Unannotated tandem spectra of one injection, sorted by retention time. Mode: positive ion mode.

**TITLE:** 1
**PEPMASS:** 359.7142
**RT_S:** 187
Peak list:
89.058: 999, 133.085: 937, 144.075: 586, 155.097: 191, 166.089: 730, 177.111: 255,
188.100: 857, 189.044: 317, 232.139: 204, 233.069: 436, 240.112: 284, 276.156: 163,
307.175: 170, 321.125: 227, 337.168: 320, 338.177: 217, 351.199: 521, 351.706: 188

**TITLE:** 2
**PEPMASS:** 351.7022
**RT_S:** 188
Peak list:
89.058: 999, 122.069: 48, 131.072: 65, 133.084: 467, 144.076: 752, 145.083: 51,
166.090: 545, 177.114: 328, 188.104: 403, 192.997: 51, 196.899: 46, 202.107: 46,
205.084: 58, 210.114: 174, 217.103: 54, 221.138: 61, 232.129: 182, 307.675: 51

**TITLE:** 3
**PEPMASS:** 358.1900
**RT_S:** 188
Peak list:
89.058: 999, 103.037: 221, 120.063: 120, 133.084: 638, 134.090: 114, 144.077: 433,
144.907: 127, 163.027: 111, 163.094: 172, 166.088: 163, 177.109: 176, 183.077: 130,
189.042: 140, 255.028: 140, 337.172: 140, 337.669: 114, 340.209: 325, 344.393: 130

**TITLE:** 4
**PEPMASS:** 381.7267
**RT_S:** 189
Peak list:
87.045: 127, 89.058: 999, 131.066: 132, 133.085: 720, 144.074: 824, 166.089: 223,
177.106: 283, 188.102: 806, 189.042: 217, 210.120: 172, 221.141: 238, 232.127: 218,
233.067: 116, 254.139: 241, 359.179: 252, 362.226: 247, 373.212: 528, 373.717: 342

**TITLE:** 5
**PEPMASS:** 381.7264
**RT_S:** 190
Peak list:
89.059: 999, 133.084: 675, 144.074: 374, 145.017: 95, 155.097: 99, 166.090: 389,
177.112: 307, 188.102: 505, 189.041: 121, 207.053: 114, 210.116: 199, 218.097: 94,
232.127: 137, 233.070: 146, 254.140: 149, 265.161: 101, 373.212: 540, 373.714: 204

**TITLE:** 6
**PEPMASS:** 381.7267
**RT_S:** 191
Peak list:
89.057: 999, 90.060: 173, 133.085: 902, 144.076: 732, 145.013: 131, 166.090: 692,
173.078: 220, 177.125: 131, 188.104: 711, 196.091: 136, 210.117: 750, 240.106: 163,
253.133: 136, 254.139: 331, 359.181: 181, 365.141: 136, 373.212: 488, 373.719: 239

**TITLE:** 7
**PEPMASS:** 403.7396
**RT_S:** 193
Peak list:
89.059: 720, 124.078: 146, 133.084: 999, 144.077: 294, 153.082: 125, 155.096: 141,
166.091: 587, 177.112: 553, 188.102: 573, 207.052: 144, 210.114: 298, 221.137: 131,
232.124: 157, 321.125: 128, 385.237: 151, 395.226: 847, 395.729: 264, 396.228: 174

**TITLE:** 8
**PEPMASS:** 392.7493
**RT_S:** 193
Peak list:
89.058: 999, 102.067: 71, 133.085: 757, 144.077: 130, 146.091: 63, 155.100: 142,
166.090: 123, 168.105: 86, 177.111: 476, 188.101: 95, 199.121: 146, 221.140: 198,
243.150: 55, 265.163: 102, 309.192: 64, 340.712: 70, 384.241: 111, 391.197: 122

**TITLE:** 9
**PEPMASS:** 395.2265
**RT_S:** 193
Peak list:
80.053: 68, 87.043: 49, 89.058: 999, 90.061: 69, 102.067: 139, 133.085: 729,
144.076: 271, 155.099: 76, 166.089: 380, 175.096: 102, 177.111: 420, 188.102: 199,
199.124: 75, 210.117: 119, 221.138: 116, 232.128: 151, 265.167: 91, 276.155: 54

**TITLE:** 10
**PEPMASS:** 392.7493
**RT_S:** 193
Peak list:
80.055: 82, 89.058: 999, 90.064: 58, 102.067: 114, 133.084: 576, 144.074: 204,
146.095: 69, 155.098: 148, 166.086: 86, 177.111: 415, 188.106: 61, 199.123: 183,
221.138: 264, 243.153: 102, 276.159: 53, 384.243: 74, 384.735: 55, 391.192: 165

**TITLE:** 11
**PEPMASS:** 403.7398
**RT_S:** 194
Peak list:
89.058: 999, 90.063: 127, 133.085: 888, 144.077: 312, 146.093: 101, 166.090: 655,
177.111: 326, 188.103: 415, 189.042: 159, 210.116: 394, 221.135: 197, 232.130: 234,
233.067: 305, 276.157: 166, 384.238: 173, 384.741: 152, 395.226: 572, 395.732: 112

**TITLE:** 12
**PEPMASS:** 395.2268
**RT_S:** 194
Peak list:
89.058: 946, 102.067: 250, 124.081: 190, 133.085: 999, 144.074: 429, 146.088: 103,
155.106: 197, 165.060: 92, 166.087: 570, 175.098: 144, 177.110: 621, 188.102: 346,
199.123: 176, 210.119: 241, 221.140: 135, 232.140: 89, 309.191: 80, 349.146: 84

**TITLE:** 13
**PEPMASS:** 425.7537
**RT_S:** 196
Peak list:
89.058: 999, 90.060: 110, 133.084: 852, 144.075: 396, 155.098: 122, 166.090: 333,
177.112: 614, 188.105: 463, 210.115: 387, 218.093: 85, 221.137: 317, 232.127: 293,
254.147: 180, 262.127: 96, 277.095: 83, 298.169: 98, 417.238: 639, 417.749: 85

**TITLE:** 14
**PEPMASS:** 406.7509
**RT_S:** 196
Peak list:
80.054: 95, 87.042: 70, 89.058: 893, 90.061: 86, 102.066: 245, 124.080: 271,
131.071: 72, 133.085: 999, 134.089: 112, 146.094: 97, 155.098: 384, 156.103: 51,
177.112: 603, 178.107: 51, 190.116: 41, 199.125: 204, 200.133: 47, 221.137: 96

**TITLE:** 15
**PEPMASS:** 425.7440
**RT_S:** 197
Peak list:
89.058: 999, 133.085: 966, 134.088: 88, 144.076: 288, 166.088: 538, 177.111: 240,
188.102: 344, 210.115: 253, 221.135: 150, 232.130: 175, 261.133: 105, 262.130: 99,
265.168: 99, 283.162: 106, 373.203: 121, 406.251: 95, 417.240: 579, 417.737: 332

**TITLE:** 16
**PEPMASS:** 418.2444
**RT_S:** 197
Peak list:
87.046: 55, 89.058: 999, 103.072: 80, 115.007: 52, 117.087: 81, 133.083: 751,
144.076: 688, 145.077: 73, 166.088: 541, 167.091: 58, 177.111: 456, 188.104: 174,
210.115: 301, 232.128: 75, 254.145: 190, 287.147: 56, 334.661: 49, 391.198: 84

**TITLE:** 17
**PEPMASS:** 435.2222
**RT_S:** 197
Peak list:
133.084: 114, 138.026: 72, 151.066: 57, 161.045: 55, 188.107: 76, 191.086: 55,
210.116: 59, 223.155: 62, 254.143: 98, 283.145: 57, 292.133: 62, 301.077: 62,
365.717: 62, 413.157: 60, 414.691: 57, 433.258: 59, 433.722: 60, 435.220: 999

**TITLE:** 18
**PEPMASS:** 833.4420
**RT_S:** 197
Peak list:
115.077: 522, 133.083: 999, 201.127: 446, 234.114: 415, 278.077: 430, 372.134: 522,
376.963: 476, 402.061: 446, 539.210: 446, 668.877: 415, 699.561: 415, 736.627: 430,
746.786: 737, 783.617: 430, 812.523: 630, 829.439: 415, 829.526: 753, 830.505: 553

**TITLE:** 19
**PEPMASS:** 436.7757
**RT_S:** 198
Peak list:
80.054: 128, 87.042: 90, 89.058: 999, 133.085: 951, 144.077: 162, 155.097: 189,
166.086: 176, 177.111: 377, 188.103: 259, 199.128: 127, 210.116: 368, 221.136: 266,
232.130: 158, 243.151: 189, 256.001: 74, 265.160: 165, 428.262: 115, 435.218: 360

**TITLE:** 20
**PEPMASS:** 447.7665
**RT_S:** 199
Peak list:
89.058: 722, 102.067: 164, 133.083: 999, 144.078: 244, 166.088: 444, 177.108: 391,
188.102: 249, 210.117: 230, 232.133: 249, 240.112: 91, 254.142: 323, 417.237: 100,
425.214: 109, 428.265: 117, 436.774: 113, 439.261: 584, 439.754: 97, 440.261: 138

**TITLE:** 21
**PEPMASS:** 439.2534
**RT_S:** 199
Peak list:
80.053: 79, 87.043: 120, 89.059: 966, 122.063: 81, 133.084: 999, 134.088: 116,
144.077: 445, 155.099: 192, 166.089: 447, 177.111: 679, 188.102: 189, 199.125: 134,
221.134: 240, 232.133: 147, 239.152: 85, 254.138: 105, 428.259: 69, 437.229: 73

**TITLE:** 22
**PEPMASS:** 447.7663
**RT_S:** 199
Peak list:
87.045: 176, 89.057: 698, 90.063: 174, 133.085: 999, 144.077: 411, 166.088: 228,
177.111: 601, 188.103: 472, 199.122: 181, 221.140: 176, 232.129: 242, 265.173: 136,
277.089: 124, 395.909: 118, 428.263: 151, 436.790: 129, 439.253: 662, 439.761: 484

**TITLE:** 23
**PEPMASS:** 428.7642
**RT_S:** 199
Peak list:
80.053: 111, 89.058: 561, 101.860: 48, 102.067: 215, 117.089: 56, 124.078: 67,
133.084: 999, 146.092: 91, 155.100: 236, 168.104: 108, 177.109: 460, 178.116: 47,
199.127: 122, 201.130: 76, 221.136: 164, 265.164: 134, 365.850: 45, 426.222: 75

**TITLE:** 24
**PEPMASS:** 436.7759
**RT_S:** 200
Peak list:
80.053: 120, 87.042: 98, 89.058: 999, 102.067: 161, 103.036: 183, 120.079: 102,
131.069: 90, 133.083: 839, 147.065: 72, 155.098: 218, 166.097: 94, 177.112: 833,
188.099: 116, 199.130: 133, 221.136: 356, 232.124: 115, 243.150: 90, 428.274: 111

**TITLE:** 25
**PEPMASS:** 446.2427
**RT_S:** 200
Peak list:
89.058: 999, 103.038: 652, 133.084: 949, 144.075: 291, 155.100: 182, 166.089: 335,
173.074: 206, 177.113: 332, 188.100: 156, 191.089: 176, 210.119: 229, 221.139: 261,
254.143: 194, 265.165: 173, 340.232: 167, 439.252: 414, 439.751: 173, 440.247: 165

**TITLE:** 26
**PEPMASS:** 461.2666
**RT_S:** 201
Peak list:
80.053: 49, 89.058: 999, 90.061: 49, 117.090: 68, 133.084: 696, 144.077: 171,
155.096: 70, 166.089: 289, 177.111: 470, 188.102: 405, 199.125: 123, 210.116: 201,
221.140: 117, 232.130: 119, 254.141: 69, 284.183: 49, 450.270: 90, 461.269: 125

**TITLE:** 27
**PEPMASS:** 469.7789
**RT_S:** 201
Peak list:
87.040: 187, 89.058: 917, 124.082: 116, 133.085: 999, 134.090: 144, 144.076: 293,
166.089: 524, 177.114: 355, 188.102: 458, 210.116: 297, 232.134: 365, 254.138: 140,
276.155: 211, 447.200: 116, 450.277: 305, 461.268: 431, 461.770: 361, 469.779: 295

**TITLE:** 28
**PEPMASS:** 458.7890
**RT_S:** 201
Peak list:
87.042: 130, 89.058: 999, 90.061: 177, 124.078: 99, 133.085: 837, 144.076: 197,
155.098: 108, 166.089: 300, 177.110: 681, 188.102: 238, 199.123: 179, 210.115: 126,
221.136: 309, 243.152: 111, 254.143: 87, 265.161: 93, 450.267: 88, 457.235: 777

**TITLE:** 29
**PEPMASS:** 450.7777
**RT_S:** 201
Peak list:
80.053: 182, 87.041: 73, 89.059: 731, 91.063: 46, 102.066: 192, 124.081: 255,
133.084: 999, 134.087: 96, 146.094: 89, 155.098: 339, 164.104: 49, 177.110: 563,
199.126: 141, 200.134: 42, 221.137: 122, 243.154: 42, 265.165: 43, 439.765: 81

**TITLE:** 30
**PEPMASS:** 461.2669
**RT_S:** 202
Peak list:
89.058: 999, 117.092: 70, 124.080: 71, 133.085: 719, 144.076: 312, 155.098: 204,
166.089: 379, 175.095: 79, 177.112: 448, 188.104: 259, 199.128: 141, 210.115: 132,
221.136: 181, 232.129: 189, 243.154: 141, 254.140: 75, 265.167: 78, 309.192: 67

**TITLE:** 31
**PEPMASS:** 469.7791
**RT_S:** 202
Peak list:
89.058: 999, 133.085: 912, 144.075: 640, 166.087: 251, 177.114: 574, 188.101: 398,
199.127: 258, 210.118: 398, 221.135: 325, 232.128: 304, 233.069: 279, 243.150: 199,
254.140: 162, 265.167: 155, 295.684: 158, 458.783: 277, 461.265: 620, 461.764: 432

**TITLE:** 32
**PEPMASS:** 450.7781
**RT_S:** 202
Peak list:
80.054: 104, 87.043: 123, 89.058: 999, 90.062: 100, 102.066: 108, 103.037: 75,
111.070: 72, 124.081: 181, 131.070: 91, 133.084: 927, 134.089: 149, 146.091: 207,
155.098: 419, 177.111: 891, 199.126: 285, 221.135: 292, 265.165: 93, 450.778: 109

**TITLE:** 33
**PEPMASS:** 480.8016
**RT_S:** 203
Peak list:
87.042: 76, 89.058: 999, 90.062: 77, 133.085: 618, 134.087: 101, 144.074: 236,
155.100: 155, 166.090: 165, 168.097: 67, 177.111: 479, 188.103: 153, 199.124: 232,
221.136: 217, 243.149: 132, 254.136: 95, 472.293: 78, 472.788: 100, 479.248: 882

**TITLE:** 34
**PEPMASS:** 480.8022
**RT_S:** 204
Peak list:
87.045: 122, 89.059: 959, 102.066: 107, 133.085: 999, 134.087: 112, 144.076: 177,
166.087: 85, 175.094: 72, 177.112: 946, 188.101: 133, 199.124: 132, 208.128: 71,
210.115: 153, 221.137: 435, 222.143: 92, 243.151: 80, 472.287: 95, 479.249: 373

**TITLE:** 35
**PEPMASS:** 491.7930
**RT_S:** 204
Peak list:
89.057: 630, 133.084: 999, 144.075: 170, 166.091: 199, 177.114: 256, 188.099: 174,
193.046: 119, 210.115: 419, 232.130: 238, 233.071: 111, 254.135: 180, 265.167: 168,
276.162: 180, 472.284: 156, 472.788: 162, 483.283: 851, 483.776: 318, 484.285: 119

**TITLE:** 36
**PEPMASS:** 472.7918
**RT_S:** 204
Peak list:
80.053: 233, 89.060: 999, 102.065: 210, 109.056: 74, 111.070: 100, 124.077: 121,
133.085: 936, 134.086: 135, 155.099: 289, 156.074: 78, 168.107: 72, 175.096: 84,
177.112: 728, 178.121: 70, 199.124: 101, 221.139: 290, 243.152: 89, 265.163: 103

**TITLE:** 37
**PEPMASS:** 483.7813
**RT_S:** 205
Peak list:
80.055: 85, 89.058: 999, 102.067: 136, 133.084: 848, 134.089: 129, 144.075: 395,
155.104: 177, 166.090: 422, 177.110: 226, 178.115: 179, 188.103: 267, 199.126: 118,
210.117: 323, 221.140: 401, 232.128: 250, 265.166: 169, 481.262: 87, 481.294: 93

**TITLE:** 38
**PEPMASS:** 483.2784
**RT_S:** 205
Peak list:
80.054: 93, 87.043: 96, 89.058: 984, 111.074: 99, 124.082: 122, 133.084: 999,
141.088: 114, 144.074: 282, 166.089: 386, 175.092: 78, 177.110: 426, 188.104: 221,
199.126: 90, 210.114: 269, 221.139: 270, 243.155: 121, 480.754: 81, 483.275: 149

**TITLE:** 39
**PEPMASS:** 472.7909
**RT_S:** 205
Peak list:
80.053: 210, 89.059: 999, 90.064: 112, 124.081: 232, 131.070: 110, 133.084: 833,
146.088: 164, 147.063: 95, 155.099: 132, 177.109: 364, 190.119: 98, 199.125: 225,
221.130: 117, 243.154: 100, 265.166: 149, 282.928: 88, 290.946: 93, 371.237: 100

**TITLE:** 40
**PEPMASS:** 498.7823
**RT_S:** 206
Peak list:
89.057: 917, 103.038: 999, 124.081: 248, 133.088: 655, 136.078: 248, 144.075: 510,
188.097: 248, 191.091: 338, 221.140: 827, 232.129: 331, 237.129: 303, 283.152: 551,
324.992: 248, 445.128: 276, 472.265: 441, 488.793: 262, 490.266: 538, 497.200: 689

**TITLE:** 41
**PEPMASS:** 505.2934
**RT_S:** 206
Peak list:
87.043: 87, 89.058: 875, 117.088: 91, 131.069: 74, 133.084: 999, 134.088: 85,
144.075: 312, 166.090: 252, 177.110: 456, 178.112: 93, 188.103: 304, 199.122: 113,
210.116: 197, 221.138: 249, 232.131: 219, 243.150: 122, 254.140: 93, 265.163: 87

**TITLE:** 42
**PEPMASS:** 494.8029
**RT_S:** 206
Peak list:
80.053: 123, 89.058: 999, 90.062: 76, 102.066: 99, 124.080: 143, 131.066: 54,
133.084: 681, 134.089: 85, 146.093: 155, 155.096: 214, 161.116: 46, 175.094: 50,
177.111: 422, 199.127: 177, 210.114: 62, 221.138: 150, 265.164: 59, 353.214: 53

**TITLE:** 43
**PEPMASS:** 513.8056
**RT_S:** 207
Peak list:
89.058: 954, 90.060: 97, 133.084: 999, 144.076: 245, 166.089: 327, 177.109: 344,
188.101: 282, 210.116: 255, 221.139: 229, 232.127: 224, 254.142: 200, 494.298: 135,
502.815: 176, 503.320: 116, 505.296: 614, 505.795: 628, 506.299: 114, 513.801: 466

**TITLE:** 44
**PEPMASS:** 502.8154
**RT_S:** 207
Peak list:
89.058: 999, 133.084: 644, 144.074: 132, 155.101: 199, 166.087: 123, 177.109: 399,
199.125: 134, 210.115: 153, 221.137: 303, 232.131: 105, 243.151: 82, 254.137: 152,
265.159: 121, 327.201: 101, 353.220: 79, 494.301: 100, 494.803: 99, 501.257: 298

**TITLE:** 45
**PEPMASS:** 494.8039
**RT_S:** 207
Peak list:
77.871: 62, 89.059: 741, 90.063: 45, 102.064: 112, 124.078: 153, 133.084: 999,
134.087: 71, 155.098: 258, 168.102: 56, 177.111: 471, 186.114: 43, 199.125: 173,
221.137: 312, 243.149: 119, 353.221: 44, 483.282: 51, 487.794: 50, 491.758: 51

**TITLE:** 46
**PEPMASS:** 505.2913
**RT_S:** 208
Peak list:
89.058: 968, 102.066: 229, 124.078: 119, 131.071: 122, 133.085: 999, 134.086: 119,
144.073: 165, 166.088: 282, 177.111: 894, 188.102: 255, 199.122: 331, 210.116: 260,
221.138: 435, 276.155: 211, 494.289: 131, 494.794: 109, 502.829: 112, 505.296: 126

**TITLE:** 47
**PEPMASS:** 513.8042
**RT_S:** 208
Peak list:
80.052: 134, 89.058: 999, 103.037: 319, 133.085: 905, 144.079: 227, 147.068: 128,
155.094: 123, 166.096: 136, 177.111: 389, 188.097: 183, 210.112: 217, 221.138: 153,
232.125: 351, 239.116: 251, 265.157: 125, 446.893: 132, 505.289: 155, 505.797: 515

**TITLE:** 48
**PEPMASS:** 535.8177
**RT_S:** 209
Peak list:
89.058: 999, 133.085: 547, 144.078: 144, 166.091: 225, 177.111: 338, 178.117: 106,
188.099: 191, 210.120: 219, 221.135: 158, 232.127: 125, 254.147: 144, 276.156: 172,
309.189: 112, 524.822: 202, 527.306: 839, 527.803: 414, 528.307: 158, 535.816: 637

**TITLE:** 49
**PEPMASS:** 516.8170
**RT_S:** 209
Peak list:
80.053: 105, 87.043: 98, 89.058: 617, 90.061: 58, 102.068: 50, 124.080: 150,
133.084: 999, 146.094: 118, 155.098: 291, 166.084: 48, 175.095: 70, 177.111: 444,
199.125: 277, 210.116: 58, 221.137: 145, 223.153: 56, 243.151: 81, 265.165: 58

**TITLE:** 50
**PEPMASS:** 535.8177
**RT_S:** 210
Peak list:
89.058: 927, 133.084: 927, 144.077: 238, 154.023: 147, 166.087: 392, 177.112: 424,
178.114: 196, 221.136: 206, 232.128: 206, 233.071: 166, 254.138: 225, 262.131: 284,
276.156: 196, 503.310: 147, 516.819: 153, 527.306: 999, 527.819: 180, 535.814: 699

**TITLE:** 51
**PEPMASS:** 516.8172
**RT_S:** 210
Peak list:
89.058: 959, 102.068: 140, 124.081: 76, 133.085: 999, 134.087: 99, 146.089: 81,
155.097: 293, 168.108: 92, 175.097: 84, 177.111: 700, 183.049: 66, 199.131: 142,
219.121: 102, 221.136: 348, 243.150: 270, 265.162: 170, 309.187: 81, 315.186: 86

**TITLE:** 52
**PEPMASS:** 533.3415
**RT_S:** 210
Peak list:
87.043: 129, 89.058: 999, 103.040: 142, 115.959: 169, 133.083: 420, 155.096: 145,
159.100: 129, 166.094: 338, 177.113: 527, 188.102: 189, 189.042: 140, 221.138: 287,
254.140: 207, 265.159: 151, 524.835: 169, 527.302: 447, 530.261: 200, 531.286: 171

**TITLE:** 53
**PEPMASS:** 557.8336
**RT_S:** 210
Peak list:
89.058: 999, 133.083: 519, 134.092: 161, 146.096: 126, 166.093: 363, 177.109: 256,
188.102: 339, 210.116: 330, 221.137: 114, 232.129: 396, 265.165: 133, 276.160: 242,
546.848: 320, 547.340: 230, 549.322: 498, 549.827: 375, 550.331: 114, 557.831: 664

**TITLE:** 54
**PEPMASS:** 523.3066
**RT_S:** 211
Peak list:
80.053: 207, 87.043: 344, 89.058: 999, 103.038: 444, 124.080: 193, 131.073: 210,
133.083: 747, 134.086: 179, 155.097: 382, 177.111: 551, 188.104: 145, 199.119: 293,
221.131: 255, 239.120: 148, 252.151: 145, 254.143: 134, 265.163: 158, 279.138: 148

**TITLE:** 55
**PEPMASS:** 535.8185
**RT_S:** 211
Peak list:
87.042: 75, 89.058: 999, 91.073: 70, 124.083: 92, 133.084: 692, 146.093: 72,
147.066: 63, 155.095: 182, 166.088: 114, 177.112: 461, 199.128: 136, 221.140: 198,
232.131: 119, 243.151: 63, 265.167: 87, 309.197: 62, 524.832: 62, 525.345: 63

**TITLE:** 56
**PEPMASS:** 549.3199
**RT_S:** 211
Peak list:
89.058: 825, 133.085: 999, 134.087: 81, 144.076: 168, 155.099: 132, 166.089: 227,
177.111: 458, 188.102: 165, 199.126: 102, 210.117: 213, 221.136: 224, 232.128: 166,
254.142: 122, 265.165: 115, 276.157: 108, 309.190: 89, 538.840: 73, 546.294: 75

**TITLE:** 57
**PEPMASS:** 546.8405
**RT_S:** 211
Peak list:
89.058: 796, 133.085: 999, 144.076: 140, 155.098: 84, 166.089: 117, 177.112: 392,
188.101: 184, 199.126: 148, 210.120: 223, 221.140: 212, 232.132: 224, 243.151: 213,
254.142: 156, 265.161: 124, 538.334: 144, 539.333: 87, 545.287: 483, 546.844: 84

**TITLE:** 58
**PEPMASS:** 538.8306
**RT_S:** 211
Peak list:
80.053: 148, 87.043: 247, 89.058: 783, 102.065: 145, 117.091: 82, 124.080: 68,
131.069: 149, 133.084: 999, 146.088: 69, 155.098: 264, 168.107: 129, 175.100: 75,
177.110: 551, 199.126: 303, 210.122: 61, 221.138: 316, 243.147: 149, 265.160: 77

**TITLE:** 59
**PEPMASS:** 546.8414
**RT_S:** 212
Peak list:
87.044: 96, 89.058: 999, 90.063: 104, 117.090: 108, 124.079: 89, 133.083: 730,
144.070: 96, 166.088: 110, 177.110: 598, 178.116: 95, 188.102: 180, 199.124: 112,
221.135: 133, 232.128: 114, 243.149: 86, 265.161: 93, 296.195: 107, 545.290: 271

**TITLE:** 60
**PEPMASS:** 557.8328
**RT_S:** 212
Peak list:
89.058: 719, 133.085: 999, 144.076: 322, 155.099: 178, 177.108: 358, 186.120: 121,
188.106: 348, 221.135: 242, 232.126: 299, 254.143: 216, 254.836: 126, 295.686: 134,
546.842: 136, 547.336: 311, 549.323: 379, 549.814: 227, 555.354: 139, 557.833: 410

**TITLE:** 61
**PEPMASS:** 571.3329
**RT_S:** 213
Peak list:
89.058: 862, 102.066: 129, 133.084: 999, 144.074: 149, 166.090: 112, 177.111: 617,
178.114: 112, 188.103: 291, 210.117: 188, 221.138: 277, 232.132: 182, 254.144: 166,
265.166: 156, 276.156: 143, 568.304: 328, 568.859: 114, 569.313: 115, 571.331: 139

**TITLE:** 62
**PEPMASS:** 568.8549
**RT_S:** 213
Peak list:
87.043: 86, 89.058: 718, 124.079: 96, 131.069: 84, 133.085: 999, 144.076: 188,
155.099: 102, 166.091: 127, 177.111: 491, 188.104: 85, 199.121: 118, 221.136: 138,
232.129: 180, 254.142: 175, 265.160: 124, 298.174: 117, 567.300: 542, 568.847: 135

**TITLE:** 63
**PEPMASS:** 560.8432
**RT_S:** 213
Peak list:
80.053: 240, 87.039: 97, 89.058: 999, 90.060: 135, 124.080: 119, 131.070: 90,
133.085: 980, 146.093: 192, 155.098: 417, 166.039: 97, 168.107: 128, 177.112: 624,
188.100: 102, 199.125: 231, 221.137: 639, 222.138: 89, 265.169: 206, 287.176: 88

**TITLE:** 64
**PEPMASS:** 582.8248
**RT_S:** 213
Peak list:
89.058: 132, 133.085: 294, 144.075: 106, 177.108: 136, 188.103: 47, 210.118: 59,
232.132: 47, 254.141: 88, 298.173: 50, 320.184: 37, 571.334: 155, 571.836: 108,
572.333: 50, 579.308: 41, 579.843: 309, 580.346: 136, 580.850: 134, 582.825: 999

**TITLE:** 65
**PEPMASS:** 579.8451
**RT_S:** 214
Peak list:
89.058: 297, 133.084: 999, 134.090: 100, 144.075: 192, 166.091: 209, 177.111: 347,
188.102: 94, 210.113: 188, 221.139: 325, 232.128: 84, 254.145: 112, 569.354: 347,
571.331: 556, 571.832: 264, 572.336: 119, 577.368: 133, 577.867: 111, 579.846: 806

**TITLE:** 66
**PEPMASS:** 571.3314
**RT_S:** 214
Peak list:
89.058: 999, 133.085: 660, 134.087: 114, 144.078: 241, 155.098: 173, 166.090: 307,
168.108: 103, 175.092: 138, 177.112: 323, 188.101: 445, 210.114: 300, 221.137: 414,
243.154: 180, 265.160: 111, 276.154: 119, 546.838: 103, 569.357: 116, 571.336: 206

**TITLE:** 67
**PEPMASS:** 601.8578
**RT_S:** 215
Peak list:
89.058: 602, 133.085: 690, 155.096: 189, 166.090: 216, 177.113: 399, 188.100: 226,
210.119: 177, 221.136: 123, 232.134: 201, 298.169: 314, 590.870: 166, 591.375: 147,
593.350: 522, 593.847: 349, 594.353: 197, 599.376: 172, 599.883: 110, 601.863: 999

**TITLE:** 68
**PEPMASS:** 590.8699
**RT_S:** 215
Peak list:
89.058: 941, 124.083: 149, 131.072: 98, 133.085: 999, 134.087: 112, 144.075: 195,
166.087: 166, 177.111: 268, 188.102: 171, 199.126: 124, 210.111: 168, 221.139: 331,
232.127: 197, 243.150: 91, 265.167: 138, 276.150: 137, 295.691: 92, 589.316: 624

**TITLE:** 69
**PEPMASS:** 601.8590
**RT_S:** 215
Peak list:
89.058: 449, 133.085: 520, 144.074: 206, 166.088: 219, 177.113: 451, 178.116: 104,
210.113: 133, 213.118: 104, 221.139: 111, 232.130: 121, 254.136: 188, 298.169: 98,
590.865: 141, 591.377: 128, 593.350: 279, 593.846: 246, 599.378: 108, 601.857: 999

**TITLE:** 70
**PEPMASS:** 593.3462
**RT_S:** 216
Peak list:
89.058: 999, 124.084: 176, 133.084: 832, 144.075: 202, 166.088: 289, 175.098: 112,
177.111: 851, 188.104: 317, 199.123: 146, 210.114: 289, 221.138: 260, 232.126: 176,
243.145: 116, 254.145: 176, 265.163: 135, 427.780: 114, 589.816: 182, 590.321: 118

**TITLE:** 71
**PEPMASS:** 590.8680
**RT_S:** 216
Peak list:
89.058: 666, 133.084: 999, 144.075: 124, 166.087: 205, 175.095: 78, 177.113: 631,
188.103: 291, 189.041: 78, 199.122: 159, 210.116: 123, 221.137: 147, 243.150: 110,
254.145: 110, 320.184: 115, 353.221: 100, 582.359: 96, 589.311: 406, 590.875: 161

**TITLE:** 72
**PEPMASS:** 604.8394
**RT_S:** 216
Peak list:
87.041: 66, 89.058: 438, 133.083: 293, 144.074: 92, 166.087: 97, 177.105: 65,
254.142: 121, 309.190: 62, 408.221: 56, 442.080: 61, 482.242: 61, 593.356: 139,
593.847: 263, 594.348: 105, 601.327: 97, 601.853: 386, 602.351: 208, 604.839: 999

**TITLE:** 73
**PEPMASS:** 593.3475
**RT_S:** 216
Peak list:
87.045: 127, 89.058: 620, 133.084: 999, 144.078: 294, 166.083: 89, 177.111: 359,
188.102: 118, 210.111: 114, 219.121: 118, 221.135: 154, 222.196: 138, 232.125: 190,
243.152: 125, 254.146: 172, 265.165: 149, 353.214: 103, 590.869: 105, 591.358: 109

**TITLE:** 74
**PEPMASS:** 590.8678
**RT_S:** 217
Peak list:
89.058: 544, 103.039: 250, 133.085: 999, 134.087: 121, 142.090: 100, 155.098: 166,
177.113: 605, 188.105: 313, 190.117: 110, 207.122: 113, 210.116: 208, 221.139: 252,
232.128: 189, 254.156: 189, 265.169: 103, 430.742: 118, 589.320: 565, 590.872: 195

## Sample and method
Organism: Homo sapiens
Instrument: maXis
Study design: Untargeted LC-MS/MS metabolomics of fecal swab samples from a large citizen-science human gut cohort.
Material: feces
Extract: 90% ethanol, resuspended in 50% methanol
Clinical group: unhealthy (not otherwise specified)
Study: AmericanGut3K dataset
Tags: Fecal
